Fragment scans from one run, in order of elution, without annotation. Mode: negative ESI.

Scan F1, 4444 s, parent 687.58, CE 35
641.54	999
642.52	313

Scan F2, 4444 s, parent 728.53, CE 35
267.13	999
281.19	510
478.30	180
268.16	138
282.31	84
710.04	53
667.97	39
295.26	37
464.08	36
659.33	33
253.26	21
680.95	20

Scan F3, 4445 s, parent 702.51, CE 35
267.19	999
255.19	311
452.16	199
268.24	162
684.38	105
685.41	91
447.15	76
683.43	75
453.22	62
702.64	61
256.32	58
625.30	42
686.53	39
465.04	23
448.11	21

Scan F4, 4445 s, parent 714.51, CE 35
279.20	999
255.24	335
280.30	172
452.26	95
668.17	76
267.26	64
534.43	59
461.26	57
256.25	47
646.90	37
552.54	36
261.32	29
478.04	24
669.18	23
667.57	21
697.12	21
277.22	21
646.00	20

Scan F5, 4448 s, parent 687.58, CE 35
641.49	999
642.55	316

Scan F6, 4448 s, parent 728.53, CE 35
267.21	999
281.20	539
478.26	203
268.28	116
710.08	84
295.30	65
282.36	59
660.35	53
479.23	41
659.36	41
253.25	40
464.22	34
681.29	30
661.31	25
460.17	24
667.30	20

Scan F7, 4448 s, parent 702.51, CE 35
267.11	999
255.24	307
452.11	192
268.17	161
683.47	112
685.58	86
686.55	56
700.72	50
684.49	49
447.28	47
256.24	42
625.70	36
453.23	29
554.94	21

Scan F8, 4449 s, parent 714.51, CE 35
279.21	999
255.27	283
452.22	201
280.21	120
534.50	75
699.38	69
668.11	43
669.58	37
552.42	34
256.25	27
461.07	27
478.22	23
657.16	21

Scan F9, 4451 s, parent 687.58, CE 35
641.51	999
642.52	244

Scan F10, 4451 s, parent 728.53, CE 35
267.19	999
281.23	556
478.13	185
268.16	147
282.24	97
295.29	77
709.77	67
659.30	53
668.16	36
710.52	35
252.98	32
680.56	29
464.19	25
660.23	25
479.14	25
681.76	23

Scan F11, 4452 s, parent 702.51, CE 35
267.17	999
255.18	318
452.17	184
268.22	129
683.51	109
447.18	95
685.52	79
625.68	51
684.57	48
686.38	47
453.17	42
464.22	38
448.35	34
449.28	28
702.60	28
256.08	26
391.12	21

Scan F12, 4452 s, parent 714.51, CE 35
279.18	999
255.35	312
280.30	289
452.18	169
669.25	87
453.31	70
256.36	69
459.38	38
460.82	38
535.56	38
534.43	34
267.50	32
667.29	32
281.28	30
460.07	29
699.69	28
552.48	26
646.30	23
550.50	22
262.46	21

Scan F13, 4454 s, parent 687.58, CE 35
641.51	999
642.60	239

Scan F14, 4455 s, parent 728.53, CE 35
267.18	999
281.16	478
478.24	162
268.27	129
282.28	94
659.29	70
709.91	49
668.20	42
479.26	40
253.06	35
296.22	26
464.20	22
446.12	21
681.13	20

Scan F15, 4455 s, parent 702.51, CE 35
267.18	999
255.20	325
452.30	168
268.27	150
686.46	102
683.51	90
684.58	78
685.45	73
453.26	56
447.16	51
702.51	48
256.26	34
625.48	34
626.49	28
463.88	28
448.19	26
464.72	23
687.52	23

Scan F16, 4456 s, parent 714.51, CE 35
279.27	999
255.33	274
452.18	213
280.28	129
699.52	49
667.20	46
461.44	37
552.65	36
267.19	31
668.97	31
478.22	27
476.21	23
460.27	23
534.26	21

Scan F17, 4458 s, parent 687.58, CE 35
641.48	999
642.49	266

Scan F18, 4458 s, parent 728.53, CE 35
267.14	999
281.28	509
268.16	167
478.17	147
709.97	111
282.28	73
659.26	65
660.15	41
464.24	40
295.27	35
479.17	33
668.16	28
253.19	26
711.46	20

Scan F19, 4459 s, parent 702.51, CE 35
267.21	999
255.14	326
452.14	151
268.32	126
685.48	117
683.51	107
684.51	99
686.47	86
702.60	49
447.25	48
256.23	45
448.38	39
451.45	31
625.47	31
453.12	30
463.98	26
434.14	25

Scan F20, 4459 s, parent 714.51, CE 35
279.17	999
255.14	283
280.27	134
452.22	132
668.44	66
534.35	53
699.41	51
256.14	44
459.37	43
461.37	41
667.29	37
277.11	31

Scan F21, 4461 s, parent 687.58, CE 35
641.51	999
642.60	271

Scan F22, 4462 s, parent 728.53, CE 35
267.18	999
281.21	523
478.32	145
268.21	85
710.02	84
282.18	83
464.21	51
659.28	48
479.33	38
295.33	36
667.91	36
711.13	22

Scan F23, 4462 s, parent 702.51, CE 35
267.20	999
255.30	292
452.31	203
268.28	122
685.49	108
683.60	90
625.62	68
684.54	55
686.51	36
447.33	36
449.35	35
687.65	26
702.49	25
448.25	25
464.18	24
451.22	20

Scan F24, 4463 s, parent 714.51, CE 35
279.20	999
255.27	402
280.29	151
452.24	146
699.62	64
256.26	54
667.05	51
267.24	50
668.45	40
453.38	37
669.38	34
461.15	33
434.08	33
697.06	24

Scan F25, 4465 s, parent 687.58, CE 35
641.50	999
642.62	247

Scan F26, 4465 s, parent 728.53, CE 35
267.19	999
281.18	446
478.37	175
268.32	100
282.27	71
710.15	64
667.86	47
659.11	38
479.28	25
253.40	20

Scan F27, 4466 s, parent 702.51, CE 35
267.16	999
255.20	377
268.31	142
685.61	129
683.56	113
452.31	109
684.61	69
447.24	60
686.53	59
451.50	52
687.56	46
625.79	39
700.72	37
448.30	37
256.24	30
702.58	28
387.37	23

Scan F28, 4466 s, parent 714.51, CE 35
279.19	999
255.34	261
280.19	223
452.17	170
699.68	57
668.18	55
667.18	50
461.20	40
459.29	38
476.13	29
277.04	28
256.22	28
670.01	26
669.41	25
464.20	23

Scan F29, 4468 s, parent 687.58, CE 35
641.50	999
642.63	266

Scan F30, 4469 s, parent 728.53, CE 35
267.15	999
281.34	365
478.15	181
268.24	140
282.23	75
709.98	68
668.12	61
659.17	49
660.23	37
460.29	28
463.97	27
479.16	22
253.14	21

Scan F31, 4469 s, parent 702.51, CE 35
267.12	999
255.15	260
268.15	170
452.14	163
683.52	130
685.55	114
447.23	56
256.21	49
686.62	41
625.64	37
464.19	37
448.34	30
684.60	30
687.61	25
453.29	23
702.40	22
449.33	21

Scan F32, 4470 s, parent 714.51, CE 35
279.18	999
255.27	332
452.25	234
280.21	191
699.62	72
668.38	66
256.21	53
461.35	52
669.68	42
667.39	40
267.22	39
644.94	27
552.42	27
281.21	26
460.28	22

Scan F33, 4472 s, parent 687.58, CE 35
641.50	999
642.47	266

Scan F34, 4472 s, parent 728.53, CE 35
267.21	999
281.15	493
478.21	222
268.21	106
709.80	82
464.28	58
282.17	50
295.23	39
668.18	38
659.35	34
253.26	24
579.34	23
660.38	20

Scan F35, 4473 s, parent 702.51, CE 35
267.15	999
255.10	227
268.15	155
685.57	154
452.26	121
683.54	118
447.21	94
684.62	87
256.21	58
687.59	51
686.46	50
625.63	47
702.53	32
387.32	31
434.37	30
464.15	30
626.74	29
656.54	28
633.83	27
688.63	26

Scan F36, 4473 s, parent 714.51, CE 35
279.19	999
255.20	294
280.17	197
452.24	90
256.16	39
475.91	28
627.31	27
669.81	26
267.06	24
453.17	23

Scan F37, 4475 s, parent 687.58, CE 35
641.52	999
642.59	221

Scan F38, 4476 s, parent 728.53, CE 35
267.14	999
281.23	447
478.17	171
268.31	141
295.34	69
710.02	66
282.19	65
659.31	31
708.98	24
668.25	23
464.15	21

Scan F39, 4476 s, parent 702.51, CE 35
267.17	999
255.22	311
452.15	221
268.20	130
685.61	120
683.55	99
684.65	84
686.50	64
256.25	50
625.52	50
447.34	46
700.60	42
702.61	40
687.37	38
448.39	28
464.17	22
626.59	21
453.26	21

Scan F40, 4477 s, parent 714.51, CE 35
279.18	999
255.21	232
280.25	139
452.13	133
699.60	40
256.30	35
434.30	29
461.37	25
267.25	24
667.43	21

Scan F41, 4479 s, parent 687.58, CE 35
641.51	999
642.51	243

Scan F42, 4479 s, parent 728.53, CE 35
267.12	999
281.18	512
478.16	220
268.28	156
282.27	96
668.22	53
710.13	46
659.24	42
479.11	37
253.21	36
681.93	35
295.27	31
464.26	27
446.07	24
711.45	24
709.51	22

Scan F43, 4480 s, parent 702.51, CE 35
267.23	999
255.29	310
685.48	164
452.30	163
268.26	135
683.41	117
684.52	103
686.57	93
447.28	80
625.62	76
687.62	54
453.26	41
448.20	38
449.33	30
702.38	28
256.19	22

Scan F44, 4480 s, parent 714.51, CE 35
279.18	999
255.22	217
280.38	173
452.24	131
256.13	67
668.45	61
453.23	54
277.29	41
699.64	39
461.32	37
669.62	34
459.40	31
253.29	30
691.31	29
267.30	25
667.16	25
645.78	23
479.32	22

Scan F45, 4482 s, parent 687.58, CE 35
641.52	999
642.59	265

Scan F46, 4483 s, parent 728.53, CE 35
267.22	999
281.23	500
478.27	166
268.31	166
709.91	99
282.30	93
659.42	36
295.23	35
253.19	25
668.12	23
682.92	22
660.25	22
446.02	20

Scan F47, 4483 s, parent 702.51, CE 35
267.22	999
255.30	316
268.16	163
452.29	138
683.51	124
685.50	106
686.54	89
447.23	76
684.74	73
625.58	54
700.81	44
687.71	38
453.35	35
702.63	31
256.21	25
387.30	24
464.29	22

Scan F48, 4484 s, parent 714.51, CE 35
279.21	999
255.30	287
280.40	205
452.02	186
699.49	82
668.37	78
461.28	75
277.17	56
256.15	52
669.43	45
478.23	42
646.34	31
453.28	29
667.22	27
267.30	21
535.40	20

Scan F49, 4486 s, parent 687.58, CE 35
641.51	999
642.64	258

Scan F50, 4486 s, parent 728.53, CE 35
267.20	999
281.24	559
268.23	192
478.19	172
710.05	72
282.22	61
464.19	36
479.22	34
659.52	33
660.48	27
681.26	25
295.18	23

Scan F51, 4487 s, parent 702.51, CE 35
267.14	999
255.11	289
684.42	147
452.21	137
683.54	137
685.57	105
268.29	98
686.66	81
625.54	74
447.24	66
463.98	47
449.44	43
448.42	43
626.71	42
453.24	39
256.23	29
687.64	26
702.61	21
451.27	20

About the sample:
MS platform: Thermo Scientific LTQ FT
Accession: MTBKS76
